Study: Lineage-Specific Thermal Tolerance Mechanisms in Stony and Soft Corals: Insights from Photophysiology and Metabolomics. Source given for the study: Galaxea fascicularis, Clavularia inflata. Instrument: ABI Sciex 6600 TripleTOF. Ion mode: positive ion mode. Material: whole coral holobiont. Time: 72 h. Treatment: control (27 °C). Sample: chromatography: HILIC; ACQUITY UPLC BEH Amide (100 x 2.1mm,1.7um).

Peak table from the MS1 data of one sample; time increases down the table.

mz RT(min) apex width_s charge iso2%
308.172 1.97 2.1e6 9 - -
476.306 1.97 2.0e6 9 - -
738.588 1.97 1.9e6 6 - -
257.128 1.97 1.7e6 7 - -
229.121 1.97 1.7e6 6 - -
346.331 1.97 1.6e6 34 - -
499.382 1.97 1.5e6 8 - -
629.224 1.97 1.4e6 7 - -
725.576 1.97 1.4e6 5 - -
450.856 1.97 1.1e6 3 - -
73.919 1.97 1.1e6 5 - -
993.693 1.98 9.0e6 12 1 25
85.089 1.98 2.9e6 8 - -
965.662 1.98 2.5e6 11 - -
781.593 1.98 2.4e6 22 - -
177.066 1.98 2.3e6 47 - -
913.735 1.98 1.9e6 9 - -
811.323 1.98 1.5e6 8 - -
336.253 1.98 1.4e6 7 - -
180.113 1.98 1.3e6 38 - -
472.363 1.98 1.3e6 11 - -
676.464 1.98 1.2e6 7 - -
147.092 1.98 1.2e6 7 - -
256.132 1.99 1.3e7 7 - -
494.348 1.99 5.2e6 9 - -
630.180 1.99 2.8e6 9 - -
709.339 1.99 2.8e6 6 - -
292.129 1.99 2.8e6 10 - -
323.149 1.99 2.2e6 9 - -
420.827 1.99 1.5e6 4 - -
512.267 2.00 7.3e6 7 1 -
906.410 2.00 6.3e6 6 1 28
806.321 2.00 6.0e6 7 1 37
592.224 2.00 2.3e6 7 - -
547.234 2.00 2.1e6 5 - -
789.296 2.00 2.0e6 3 - -
781.485 2.00 1.8e6 5 - -
759.504 2.00 1.5e6 4 - -
530.226 2.00 1.2e6 6 - -
584.413 2.01 1.5e7 7 1 9
562.431 2.01 1.3e7 7 1 8
124.087 2.01 1.2e7 25 - -
421.354 2.01 2.4e6 5 - -
406.136 2.01 2.3e6 5 - -
804.619 2.01 2.1e6 28 - -
201.088 2.01 1.9e6 13 - -
184.046 2.01 1.6e6 7 - -
132.102 2.01 1.3e6 32 - -
98.097 2.01 1.3e6 5 - -
135.092 2.01 1.2e6 18 - -
203.103 2.01 1.2e6 7 - -
96.044 2.02 1.5e7 10 - -
530.493 2.02 4.9e6 5 1 -
458.177 2.02 3.7e6 9 - -
389.353 2.02 3.2e6 4 - -
80.050 2.02 2.7e6 10 - -
416.280 2.02 2.7e6 5 - -
97.028 2.02 2.5e6 7 - -
127.039 2.02 2.2e6 7 - -
723.419 2.02 2.0e6 9 - -
507.356 2.02 1.7e6 7 - -
137.090 2.02 1.7e6 28 - -
351.118 2.02 1.4e6 5 - -
337.103 2.02 1.3e6 8 - -
119.060 2.02 1.3e6 53 - -
888.597 2.02 1.3e6 11 - -
705.408 2.02 1.2e6 3 - -
205.084 2.02 1.2e6 3 - -
290.123 2.02 1.1e6 9 - -
198.089 2.03 1.2e7 10 - -
767.469 2.03 7.9e6 7 1 -
586.371 2.03 6.3e6 5 1 -
98.060 2.03 5.8e6 9 - -
277.227 2.03 4.8e6 4 - -
745.487 2.03 4.4e6 6 1 -
398.326 2.03 4.0e6 5 1 -
357.132 2.03 3.2e6 5 - -
728.569 2.03 3.1e6 4 - -
529.224 2.03 3.0e6 7 - -
109.028 2.03 2.6e6 8 - -
196.169 2.03 2.3e6 3 - -
176.035 2.03 2.0e6 11 - -
495.350 2.03 1.7e6 11 - -
571.201 2.03 1.6e6 15 - -
535.203 2.03 1.5e6 10 - -
110.060 2.03 1.4e6 15 - -
737.335 2.03 1.3e6 50 - -
164.082 2.03 1.3e6 8 - -
703.268 2.03 1.2e6 8 - -
271.168 2.03 1.1e6 9 - -
81.045 2.04 1.9e6 26 - -
568.382 2.04 1.8e6 4 - -
438.369 2.04 1.7e6 6 - -
418.295 2.04 1.6e6 4 - -
81.034 2.04 1.3e6 7 - -
290.269 2.05 1.4e7 24 1 -
842.589 2.05 1.3e7 10 1 -
534.400 2.05 7.0e6 5 1 -
344.145 2.05 6.4e6 5 - -
534.488 2.05 4.5e6 5 1 -
361.151 2.05 2.0e6 20 - -
714.552 2.05 2.0e6 3 - -
846.619 2.05 1.4e6 4 - -
262.253 2.05 1.2e6 5 - -
696.541 2.06 1.2e7 5 1 13
556.382 2.06 1.1e7 5 1 -
832.592 2.06 4.0e6 15 - -
333.129 2.06 3.6e6 9 - -
651.251 2.06 3.6e6 11 - -
516.478 2.06 2.8e6 5 - -
520.333 2.06 1.9e6 6 - -
658.246 2.06 1.7e6 18 - -
411.358 2.06 1.6e6 4 - -
892.630 2.06 1.4e6 14 - -
200.093 2.06 1.4e6 15 - -
127.073 2.06 1.4e6 9 - -
178.097 2.06 1.1e6 7 - -
107.060 2.06 1.1e6 13 - -
444.198 2.08 1.7e6 3 - -
351.217 2.08 1.5e6 9 - -
762.655 2.08 1.3e6 11 - -
99.055 2.09 1.5e7 19 - -
682.526 2.09 1.6e6 5 - -
133.076 2.09 1.4e6 15 - -
199.098 2.09 1.3e6 18 - -
739.664 2.09 1.3e6 15 - -
542.366 2.10 5.0e6 5 1 -
520.385 2.10 2.7e6 5 - -
786.660 2.10 2.3e6 13 1 -
904.592 2.10 1.2e6 14 - -
807.633 2.10 1.1e6 9 - -
98.097 2.10 1.1e6 16 - -
946.552 2.11 2.7e6 15 - -
973.571 2.11 2.5e6 15 - -
597.240 2.11 1.7e6 11 - -
770.631 2.11 1.2e6 7 - -
116.107 2.11 1.2e6 18 - -
869.682 2.11 1.1e6 15 - -
759.633 2.12 5.4e6 15 - -
289.139 2.12 1.8e6 13 - -
188.118 2.12 1.2e6 8 - -
274.092 2.12 1.1e6 11 - -
756.614 2.13 5.5e6 15 1 -
806.629 2.13 2.6e6 9 - -
893.633 2.13 1.3e6 5 - -
746.630 2.14 5.1e6 13 - -
972.568 2.14 4.3e6 15 - -
948.568 2.14 4.3e6 13 1 -
345.206 2.14 3.7e6 7 1 -
784.646 2.14 1.6e6 10 1 -
875.614 2.14 1.5e6 13 - -
925.579 2.14 1.3e6 11 1 -
979.537 2.14 1.2e6 13 - -
899.561 2.14 1.1e6 10 1 -
547.253 2.14 1.1e6 4 - -
776.582 2.15 8.9e6 9 1 -
230.102 2.15 8.3e6 34 - -
778.596 2.15 5.1e6 9 1 -
947.556 2.15 2.0e6 14 - -
708.535 2.15 1.9e6 3 - -
206.154 2.15 1.4e6 13 - -
88.076 2.15 1.3e6 15 - -
780.615 2.16 4.5e6 9 1 -
975.586 2.16 3.2e6 13 1 -
508.292 2.16 3.0e6 17 - -
513.308 2.16 1.7e6 11 - -
772.647 2.16 1.4e6 9 - -
629.355 2.16 1.3e6 11 - -
207.124 2.16 1.3e6 7 - -
850.592 2.16 1.3e6 9 - -
257.081 2.16 1.2e6 15 - -
502.203 2.16 1.1e6 15 - -
365.232 2.16 1.1e6 4 - -
718.597 2.17 1.1e7 12 1 -
448.342 2.17 4.0e6 10 1 -
754.600 2.17 3.6e6 13 - -
347.221 2.17 3.5e6 8 - -
774.568 2.17 3.5e6 8 1 -
684.396 2.17 2.2e6 16 1 -
85.051 2.17 1.6e6 31 - -
549.266 2.17 1.2e6 5 - -
466.329 2.17 1.1e6 6 - -
75.055 2.17 1.0e6 13 - -
224.164 2.18 9.2e6 16 1 -
814.589 2.18 4.8e6 12 - -
752.585 2.18 4.7e6 7 1 -
78.287 2.18 1.6e6 11 - -
564.359 2.18 1.5e6 5 - -
394.136 2.18 1.5e6 5 - -
910.642 2.18 1.1e6 6 - -
850.668 2.18 1.1e6 5 - -
122.081 2.18 1.1e6 15 - -
840.649 2.20 3.6e6 12 1 -
155.082 2.20 2.6e6 9 - -
846.582 2.20 1.6e6 9 1 -
966.579 2.20 1.2e6 5 - -
136.062 2.20 1.0e6 7 - -
174.022 2.21 7.1e6 5 - -
359.266 2.21 6.5e6 3 - -
734.627 2.21 5.1e6 13 - -
